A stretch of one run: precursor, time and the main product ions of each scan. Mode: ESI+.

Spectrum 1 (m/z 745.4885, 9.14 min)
productMz = np.array([124.973, 184.052, 185.055, 309.231, 428.364, 493.272, 494.278, 495.285, 509.184, 687.481, 743.544, 743.586, 745.489])
rel = np.array([2, 55, 3, 2, 2, 22, 7, 2, 2, 2, 1, 1, 100])

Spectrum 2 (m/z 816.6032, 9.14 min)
productMz = np.array([104.076, 105.079, 132.074, 133.077, 146.957, 178.087, 184.052, 493.270, 745.488, 746.487, 747.496, 757.525, 759.535, 760.534, 798.589, 799.599, 800.602, 801.607, 813.551, 813.655, 814.586, 816.601])
rel = np.array([21, 1, 10, 1, 1, 2, 12, 1, 5, 3, 2, 2, 5, 3, 28, 17, 4, 1, 2, 2, 26, 100])

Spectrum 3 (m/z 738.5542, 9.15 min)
productMz = np.array([146.955, 182.036, 184.052, 243.197, 260.223, 278.235, 280.248, 293.273, 309.229, 361.263, 376.305, 425.082, 457.112, 500.475, 522.462, 540.476, 544.396, 558.486, 613.546, 614.556, 679.467, 736.636])
rel = np.array([18, 28, 100, 17, 86, 20, 43, 22, 34, 82, 34, 22, 18, 16, 18, 25, 18, 21, 46, 29, 47, 21])

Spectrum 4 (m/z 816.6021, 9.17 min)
productMz = np.array([104.076, 105.078, 132.076, 133.076, 146.955, 178.085, 184.052, 361.262, 472.358, 687.475, 757.518, 759.531, 760.539, 763.519, 798.592, 799.596, 800.600, 801.612, 813.568, 813.632, 814.588, 816.602])
rel = np.array([25, 1, 13, 1, 2, 3, 14, 1, 2, 2, 2, 5, 3, 1, 24, 16, 5, 2, 2, 2, 39, 100])

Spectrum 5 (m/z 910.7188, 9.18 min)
productMz = np.array([104.077, 132.074, 207.978, 313.262, 314.267, 500.389, 548.475, 595.436, 597.446, 613.446, 655.333, 656.331, 657.338, 659.359, 660.368, 661.376, 687.474, 727.586, 745.492, 749.517, 907.618, 910.720])
rel = np.array([10, 5, 2, 5, 2, 2, 3, 1, 1, 1, 4, 2, 1, 13, 5, 2, 2, 1, 1, 1, 1, 100])

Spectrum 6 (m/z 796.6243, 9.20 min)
productMz = np.array([104.077, 132.075, 184.052, 185.055, 796.624])
rel = np.array([16, 7, 100, 7, 6])

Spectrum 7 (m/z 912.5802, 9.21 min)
productMz = np.array([104.076, 132.075, 184.054, 510.390, 579.257, 607.251, 639.287, 655.331, 659.364, 745.487, 746.495, 885.568, 910.719, 912.578])
rel = np.array([9, 5, 2, 3, 2, 2, 5, 3, 6, 7, 3, 3, 100, 42])

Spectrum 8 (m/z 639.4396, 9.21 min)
productMz = np.array([95.054, 119.057, 133.074, 147.091, 245.210, 256.248, 262.238, 263.241, 280.250, 334.301, 353.199, 354.202, 355.207, 500.479, 501.483, 518.490, 519.493, 625.505, 639.439])
rel = np.array([4, 3, 2, 2, 4, 3, 61, 4, 22, 5, 60, 15, 2, 100, 14, 90, 11, 3, 27])

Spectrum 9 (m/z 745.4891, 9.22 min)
productMz = np.array([91.008, 124.971, 184.052, 185.056, 239.220, 243.067, 305.200, 313.262, 383.361, 428.367, 475.324, 489.243, 490.246, 497.305, 498.309, 499.314, 518.490, 745.489])
rel = np.array([1, 1, 37, 1, 2, 1, 1, 2, 1, 1, 1, 7, 2, 18, 5, 1, 1, 100])

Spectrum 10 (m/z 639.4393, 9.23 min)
productMz = np.array([95.054, 109.072, 119.057, 126.003, 133.075, 245.210, 256.248, 262.238, 263.241, 280.250, 334.303, 353.199, 354.204, 500.479, 501.484, 518.490, 519.495, 625.509, 639.438])
rel = np.array([3, 3, 3, 2, 3, 4, 4, 60, 3, 24, 3, 24, 6, 100, 13, 90, 9, 3, 9])

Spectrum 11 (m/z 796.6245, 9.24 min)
productMz = np.array([104.077, 124.972, 132.075, 184.052, 185.055, 796.622])
rel = np.array([11, 3, 6, 100, 7, 7])

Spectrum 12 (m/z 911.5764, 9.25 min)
productMz = np.array([104.076, 132.075, 313.259, 314.266, 655.331, 656.331, 659.361, 660.369, 661.372, 749.522, 750.526, 911.576])
rel = np.array([3, 1, 1, 1, 3, 1, 6, 2, 1, 1, 1, 100])

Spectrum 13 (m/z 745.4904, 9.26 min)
productMz = np.array([184.052, 185.055, 428.367, 497.306, 743.484, 743.572, 745.489])
rel = np.array([100, 4, 2, 3, 3, 2, 24])

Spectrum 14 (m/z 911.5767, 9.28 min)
productMz = np.array([104.076, 132.074, 184.053, 259.151, 313.265, 314.266, 415.170, 471.233, 527.301, 563.228, 581.230, 655.330, 656.334, 659.363, 660.364, 675.364, 749.525, 750.524, 885.562, 909.587, 909.735, 911.577])
rel = np.array([7, 2, 1, 1, 1, 1, 2, 2, 3, 1, 1, 4, 1, 8, 3, 1, 2, 1, 1, 1, 1, 100])

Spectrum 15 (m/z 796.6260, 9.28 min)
productMz = np.array([104.077, 132.075, 184.052, 185.055, 796.623])
rel = np.array([7, 4, 100, 6, 7])

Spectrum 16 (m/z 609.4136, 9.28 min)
productMz = np.array([84.995, 95.053, 97.070, 111.087, 121.072, 144.076, 177.141, 195.154, 239.220, 257.233, 297.193, 298.197, 323.189, 327.182, 353.164, 354.167, 355.179, 356.272, 494.280, 606.407, 607.409, 609.413])
rel = np.array([26, 4, 4, 3, 3, 8, 12, 13, 6, 8, 51, 5, 4, 3, 19, 4, 5, 5, 3, 17, 10, 100])

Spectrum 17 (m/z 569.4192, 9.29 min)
productMz = np.array([105.039, 107.055, 109.073, 119.055, 121.036, 129.043, 131.059, 145.076, 157.078, 173.074, 175.089, 177.070, 183.098, 203.089, 203.123, 207.095, 215.088, 219.082, 267.161, 295.156, 313.167, 567.407])
rel = np.array([59, 44, 48, 68, 61, 45, 43, 75, 62, 47, 53, 45, 45, 100, 42, 44, 46, 68, 70, 90, 52, 54])

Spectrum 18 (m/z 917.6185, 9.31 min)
productMz = np.array([259.154, 415.169, 416.172, 471.234, 472.237, 527.299, 528.301, 563.226, 564.230, 581.236, 582.240, 583.363, 619.291, 625.222, 626.226, 637.300, 639.282, 643.232, 675.356, 693.365, 731.418, 732.420])
rel = np.array([14, 100, 29, 83, 29, 97, 34, 27, 10, 34, 14, 11, 20, 35, 10, 22, 9, 12, 18, 13, 18, 12])

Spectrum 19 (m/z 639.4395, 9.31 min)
productMz = np.array([262.238, 280.250, 339.184, 353.199, 354.204, 355.206, 500.480, 501.482, 518.491, 519.496, 639.440])
rel = np.array([19, 8, 2, 100, 22, 3, 35, 4, 30, 3, 44])

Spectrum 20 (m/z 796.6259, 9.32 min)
productMz = np.array([104.077, 124.973, 132.076, 184.052, 185.056, 796.626])
rel = np.array([8, 2, 3, 100, 8, 8])

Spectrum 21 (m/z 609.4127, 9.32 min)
productMz = np.array([84.995, 95.054, 97.070, 144.076, 177.143, 195.154, 207.045, 225.059, 226.062, 239.221, 257.232, 297.194, 298.198, 327.180, 353.164, 356.272, 357.193, 494.274, 546.384, 606.406, 607.410, 609.414])
rel = np.array([45, 6, 7, 11, 25, 23, 7, 22, 7, 13, 12, 69, 13, 12, 15, 7, 11, 8, 17, 72, 33, 100])

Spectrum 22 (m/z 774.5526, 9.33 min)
productMz = np.array([184.052, 185.055, 346.263, 612.497, 613.501, 771.508, 772.508, 774.553])
rel = np.array([6, 1, 2, 2, 1, 1, 1, 100])

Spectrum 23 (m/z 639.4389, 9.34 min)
productMz = np.array([262.238, 280.250, 353.199, 354.203, 355.208, 500.480, 501.483, 518.490, 519.494, 637.425, 639.439])
rel = np.array([20, 7, 100, 24, 4, 32, 4, 31, 3, 4, 36])

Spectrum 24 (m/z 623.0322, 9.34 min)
productMz = np.array([269.922, 289.929, 290.914, 331.942, 351.951, 393.963, 413.970, 415.965, 455.982, 457.979, 475.989, 477.986, 540.004, 541.008, 558.014, 559.018, 623.032])
rel = np.array([4, 4, 4, 7, 5, 19, 10, 11, 14, 4, 18, 28, 77, 10, 26, 4, 100])

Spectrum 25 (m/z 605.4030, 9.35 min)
productMz = np.array([161.036, 179.049, 189.033, 197.062, 207.046, 225.058, 226.062, 281.127, 299.139, 321.118, 325.205, 433.250, 434.257, 489.312, 490.315, 493.276, 494.277, 545.381, 546.383, 602.437, 603.443, 605.401])
rel = np.array([5, 7, 3, 2, 13, 38, 3, 4, 2, 2, 2, 15, 3, 3, 2, 9, 3, 25, 8, 13, 8, 100])

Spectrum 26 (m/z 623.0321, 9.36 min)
productMz = np.array([289.930, 331.943, 351.952, 393.964, 395.957, 413.970, 415.965, 455.982, 457.981, 475.988, 477.985, 540.004, 541.007, 558.015, 623.031])
rel = np.array([5, 9, 5, 18, 4, 11, 11, 17, 5, 17, 32, 81, 9, 25, 100])

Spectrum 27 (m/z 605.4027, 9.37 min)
productMz = np.array([133.038, 161.038, 173.108, 179.049, 197.059, 207.046, 225.058, 226.060, 321.118, 337.167, 353.170, 433.251, 434.252, 489.306, 490.311, 493.274, 494.279, 545.380, 546.383, 602.439, 603.444, 605.403])
rel = np.array([3, 5, 2, 7, 2, 11, 41, 5, 3, 3, 3, 10, 3, 3, 6, 8, 3, 25, 11, 33, 23, 100])

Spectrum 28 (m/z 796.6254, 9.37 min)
productMz = np.array([104.076, 184.052, 185.055, 796.626])
rel = np.array([5, 100, 7, 8])

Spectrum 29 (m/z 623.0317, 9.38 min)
productMz = np.array([269.923, 289.929, 331.943, 351.950, 393.962, 413.970, 415.966, 455.982, 457.977, 475.990, 477.986, 478.983, 540.004, 541.006, 558.016, 623.031])
rel = np.array([4, 5, 9, 5, 16, 11, 11, 13, 5, 18, 29, 4, 82, 10, 25, 100])

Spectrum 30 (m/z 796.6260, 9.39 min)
productMz = np.array([104.076, 184.052, 185.056, 796.624])
rel = np.array([5, 100, 6, 8])

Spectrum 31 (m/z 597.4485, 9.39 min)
productMz = np.array([313.187, 339.182, 341.198, 342.205, 343.213, 488.293, 594.422, 595.451, 597.448])
rel = np.array([5, 8, 28, 4, 6, 2, 4, 100, 91])

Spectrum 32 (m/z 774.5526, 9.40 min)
productMz = np.array([184.052, 185.056, 186.055, 346.263, 518.492, 612.499, 771.514, 771.549, 772.570, 772.622, 774.552])
rel = np.array([92, 7, 3, 2, 3, 2, 6, 7, 7, 7, 100])

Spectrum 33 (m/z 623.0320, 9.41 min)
productMz = np.array([125.965, 269.923, 289.931, 331.944, 351.950, 353.946, 393.963, 413.970, 415.967, 455.983, 457.979, 475.990, 477.986, 478.984, 540.004, 541.006, 558.015, 623.031])
rel = np.array([4, 4, 5, 9, 7, 4, 17, 12, 12, 17, 6, 20, 31, 4, 86, 9, 28, 100])

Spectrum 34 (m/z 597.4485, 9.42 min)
productMz = np.array([107.055, 119.057, 133.075, 145.075, 147.091, 157.078, 159.094, 173.111, 313.191, 339.182, 340.189, 341.198, 342.202, 343.176, 343.214, 344.216, 481.332, 482.336, 579.440, 594.420, 595.435, 597.448])
rel = np.array([2, 1, 2, 2, 2, 2, 2, 2, 2, 30, 5, 19, 6, 6, 7, 2, 1, 1, 2, 8, 63, 100])

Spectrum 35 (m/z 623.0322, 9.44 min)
productMz = np.array([289.931, 331.944, 333.941, 351.949, 353.946, 393.963, 395.958, 413.971, 415.967, 455.982, 457.979, 475.990, 477.985, 478.984, 540.004, 541.007, 558.015, 623.032])
rel = np.array([5, 10, 4, 7, 4, 19, 5, 12, 9, 17, 5, 18, 31, 4, 79, 10, 27, 100])

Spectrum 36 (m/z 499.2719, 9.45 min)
productMz = np.array([99.013, 109.036, 123.052, 125.029, 131.059, 133.076, 135.088, 137.031, 143.062, 153.030, 159.053, 161.070, 163.052, 181.028, 184.053, 184.867, 252.860, 284.802, 496.330, 497.272, 497.392, 499.274])
rel = np.array([7, 18, 3, 4, 3, 3, 3, 6, 3, 9, 4, 3, 3, 36, 4, 4, 3, 3, 4, 6, 69, 100])

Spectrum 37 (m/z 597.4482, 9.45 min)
productMz = np.array([93.038, 107.054, 121.073, 124.059, 133.074, 157.076, 159.095, 173.110, 181.066, 338.176, 339.182, 340.188, 341.198, 342.202, 343.181, 343.215, 344.222, 467.307, 580.441, 594.420, 595.433, 597.448])
rel = np.array([2, 2, 2, 2, 2, 2, 2, 2, 2, 2, 25, 6, 13, 2, 2, 7, 3, 2, 2, 20, 51, 100])

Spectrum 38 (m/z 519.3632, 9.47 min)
productMz = np.array([83.052, 123.052, 237.128, 253.027, 280.251, 295.105, 309.090, 407.235, 408.239, 463.294, 500.479, 501.492, 517.383, 519.363])
rel = np.array([1, 1, 4, 1, 2, 3, 1, 20, 6, 1, 3, 1, 40, 100])

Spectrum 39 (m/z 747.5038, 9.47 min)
productMz = np.array([184.052, 185.055, 311.247, 428.366, 493.272, 494.276, 495.290, 496.293, 744.588, 745.591, 747.504])
rel = np.array([80, 5, 2, 4, 8, 2, 17, 5, 6, 3, 100])

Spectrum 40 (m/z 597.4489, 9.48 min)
productMz = np.array([109.073, 121.074, 135.090, 145.077, 147.093, 173.110, 269.211, 283.191, 311.185, 313.201, 323.183, 325.203, 339.183, 340.187, 341.198, 342.205, 343.213, 539.420, 579.436, 594.419, 595.432, 597.446])
rel = np.array([3, 3, 3, 3, 3, 2, 3, 3, 2, 4, 2, 3, 18, 5, 29, 8, 11, 6, 2, 8, 55, 100])

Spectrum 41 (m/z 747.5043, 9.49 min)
productMz = np.array([86.064, 184.052, 185.056, 353.296, 428.366, 429.369, 493.275, 494.280, 495.289, 496.292, 744.590, 745.589, 747.505])
rel = np.array([2, 100, 9, 3, 5, 3, 6, 2, 13, 4, 8, 6, 73])

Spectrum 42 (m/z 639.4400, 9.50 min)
productMz = np.array([262.238, 280.250, 285.168, 353.200, 354.202, 355.214, 357.195, 367.181, 379.236, 383.214, 385.191, 500.479, 501.482, 518.491, 519.492, 625.505, 637.430, 639.439])
rel = np.array([30, 12, 4, 100, 27, 12, 2, 2, 4, 2, 5, 48, 7, 41, 6, 2, 4, 66])

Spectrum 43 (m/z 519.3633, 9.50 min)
productMz = np.array([95.053, 145.073, 237.129, 280.250, 407.234, 408.238, 500.482, 517.382, 519.362])
rel = np.array([3, 2, 9, 3, 7, 3, 3, 100, 24])

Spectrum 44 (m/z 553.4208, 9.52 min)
productMz = np.array([93.038, 105.040, 107.055, 119.056, 121.074, 133.074, 145.077, 147.092, 159.093, 171.095, 173.111, 183.096, 185.111, 211.129, 225.147, 267.196, 296.320, 325.203, 326.207, 550.627, 551.631, 553.421])
rel = np.array([7, 4, 22, 6, 7, 6, 6, 5, 10, 5, 4, 4, 4, 7, 4, 8, 7, 100, 26, 18, 12, 61])

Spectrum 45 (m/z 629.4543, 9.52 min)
productMz = np.array([107.056, 121.073, 133.074, 145.075, 147.092, 157.077, 159.093, 185.111, 211.130, 267.197, 325.203, 326.206, 327.217, 328.223, 341.200, 342.202, 343.216, 371.210, 626.440, 626.536, 627.447, 629.455])
rel = np.array([12, 8, 7, 6, 4, 4, 7, 4, 5, 6, 100, 18, 14, 5, 19, 5, 4, 6, 5, 9, 44, 58])

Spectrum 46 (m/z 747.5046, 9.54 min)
productMz = np.array([124.972, 184.052, 185.055, 313.262, 428.368, 429.375, 491.259, 492.261, 497.304, 498.308, 499.308, 744.584, 745.535, 745.588, 747.505])
rel = np.array([1, 45, 3, 2, 5, 1, 5, 1, 13, 4, 1, 3, 1, 2, 100])

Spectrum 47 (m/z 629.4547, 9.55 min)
productMz = np.array([95.054, 107.056, 119.057, 121.073, 133.074, 145.076, 147.092, 159.093, 161.108, 171.094, 173.111, 211.128, 227.163, 267.197, 325.202, 326.207, 327.217, 328.223, 341.198, 626.535, 627.450, 629.456])
rel = np.array([4, 16, 5, 5, 6, 5, 8, 7, 4, 4, 7, 5, 4, 7, 100, 24, 17, 4, 5, 7, 16, 56])

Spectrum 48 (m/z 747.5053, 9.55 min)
productMz = np.array([124.971, 184.052, 185.055, 239.220, 313.263, 428.369, 475.322, 491.259, 492.260, 497.305, 498.309, 499.314, 744.587, 745.587, 747.505])
rel = np.array([1, 21, 2, 1, 2, 1, 1, 6, 2, 15, 4, 1, 1, 1, 100])

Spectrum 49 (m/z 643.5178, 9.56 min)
productMz = np.array([81.036, 95.054, 107.055, 133.075, 256.250, 262.238, 263.242, 264.254, 280.251, 281.253, 353.200, 354.205, 355.180, 355.209, 500.479, 501.483, 502.493, 518.491, 519.495, 520.504, 640.443, 641.449])
rel = np.array([4, 5, 4, 4, 4, 64, 11, 11, 28, 5, 12, 16, 4, 5, 90, 39, 21, 100, 31, 19, 48, 29])

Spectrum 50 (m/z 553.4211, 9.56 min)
productMz = np.array([93.038, 107.056, 119.057, 121.074, 133.074, 135.091, 145.075, 157.078, 159.094, 161.072, 169.076, 183.093, 185.112, 197.113, 296.318, 297.318, 325.203, 326.205, 550.628, 551.406, 551.629, 553.419])
rel = np.array([7, 15, 6, 6, 7, 6, 13, 11, 6, 6, 7, 9, 9, 6, 22, 6, 60, 10, 100, 20, 36, 49])

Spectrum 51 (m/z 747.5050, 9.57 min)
productMz = np.array([184.052, 185.022, 185.055, 239.220, 243.065, 307.214, 313.264, 314.267, 325.201, 428.368, 475.317, 491.257, 492.261, 493.267, 497.305, 498.308, 499.311, 744.585, 745.592, 747.504])
rel = np.array([21, 1, 2, 1, 1, 1, 3, 1, 1, 2, 1, 9, 3, 1, 19, 5, 1, 2, 1, 100])

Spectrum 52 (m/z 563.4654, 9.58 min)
productMz = np.array([95.055, 109.071, 121.074, 123.089, 133.075, 135.091, 136.094, 147.091, 149.107, 159.093, 205.176, 215.160, 233.173, 239.221, 282.264, 307.213, 309.314, 310.299, 313.263, 314.264, 560.520, 561.448])
rel = np.array([8, 12, 10, 8, 10, 21, 6, 5, 14, 9, 10, 20, 14, 7, 15, 23, 8, 16, 100, 22, 6, 8])

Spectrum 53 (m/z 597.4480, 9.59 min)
productMz = np.array([105.039, 123.090, 131.058, 133.073, 145.075, 147.092, 225.147, 227.163, 267.195, 311.183, 323.188, 325.201, 326.202, 339.182, 341.198, 342.203, 343.214, 345.226, 440.280, 594.422, 595.433, 597.447])
rel = np.array([1, 1, 1, 1, 2, 1, 1, 1, 1, 1, 1, 1, 1, 7, 13, 4, 5, 1, 1, 9, 38, 100])

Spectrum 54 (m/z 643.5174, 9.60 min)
productMz = np.array([95.054, 109.070, 256.249, 262.238, 263.240, 264.254, 280.250, 281.254, 334.299, 339.183, 356.189, 385.225, 500.479, 501.482, 502.494, 503.496, 518.491, 519.494, 520.504, 521.508, 640.454, 641.469])
rel = np.array([5, 4, 4, 73, 12, 21, 27, 5, 4, 5, 5, 5, 96, 40, 29, 8, 100, 32, 27, 7, 7, 16])

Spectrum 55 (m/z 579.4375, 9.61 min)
productMz = np.array([91.022, 105.040, 107.055, 119.055, 121.073, 133.074, 145.075, 147.091, 157.077, 159.093, 161.108, 171.094, 173.109, 211.130, 227.161, 267.196, 284.224, 307.191, 325.203, 326.207, 577.423, 579.437])
rel = np.array([3, 3, 16, 5, 4, 7, 4, 5, 3, 9, 3, 3, 5, 3, 3, 9, 3, 3, 100, 25, 7, 61])

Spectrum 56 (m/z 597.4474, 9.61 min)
productMz = np.array([95.054, 107.055, 119.058, 147.093, 149.072, 157.076, 161.109, 173.108, 225.146, 267.197, 323.187, 339.182, 340.186, 341.199, 342.206, 343.212, 553.422, 580.445, 594.420, 595.306, 595.430, 597.445])
rel = np.array([2, 3, 4, 3, 2, 5, 2, 2, 3, 3, 3, 17, 3, 33, 5, 12, 2, 2, 48, 2, 98, 100])

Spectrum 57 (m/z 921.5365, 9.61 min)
productMz = np.array([305.968, 565.201, 566.195, 583.209, 593.194, 594.196, 625.221, 626.224, 627.220, 628.222, 629.224, 642.226, 643.235, 644.234, 645.232, 646.231, 903.523, 904.530, 905.518, 918.591, 919.553, 921.534])
rel = np.array([5, 3, 2, 5, 6, 3, 100, 38, 33, 12, 3, 7, 34, 17, 12, 5, 9, 6, 7, 4, 3, 9])

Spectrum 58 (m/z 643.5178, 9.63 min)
productMz = np.array([95.054, 109.071, 245.211, 262.238, 263.242, 264.254, 265.257, 280.250, 281.251, 355.215, 356.186, 385.225, 500.480, 501.484, 502.495, 503.500, 518.491, 519.492, 520.506, 521.511, 640.456, 641.457])
rel = np.array([5, 5, 6, 62, 12, 23, 6, 33, 7, 8, 5, 7, 100, 35, 34, 11, 85, 31, 35, 10, 8, 25])

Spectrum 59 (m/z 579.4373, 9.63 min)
productMz = np.array([107.056, 119.056, 133.075, 135.090, 145.077, 147.092, 151.087, 157.078, 159.094, 187.124, 282.265, 285.214, 293.197, 307.191, 323.186, 325.203, 326.207, 327.211, 363.165, 576.430, 577.423, 579.433])
rel = np.array([18, 8, 7, 7, 12, 7, 6, 7, 11, 5, 9, 6, 13, 8, 9, 100, 24, 6, 10, 5, 42, 97])

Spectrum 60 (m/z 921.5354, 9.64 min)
productMz = np.array([305.970, 565.196, 583.208, 593.198, 594.195, 595.190, 625.220, 626.225, 627.220, 628.223, 642.225, 643.232, 644.233, 645.231, 646.226, 903.525, 904.527, 905.526, 918.567, 921.534])
rel = np.array([6, 3, 5, 7, 2, 3, 100, 40, 39, 14, 6, 38, 14, 18, 4, 10, 7, 6, 3, 10])

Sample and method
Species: Lobophytum sp.
MS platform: maXis
Material: soft coral extract
Project: Soft Coral Lobophytum in Sabang Island 2020
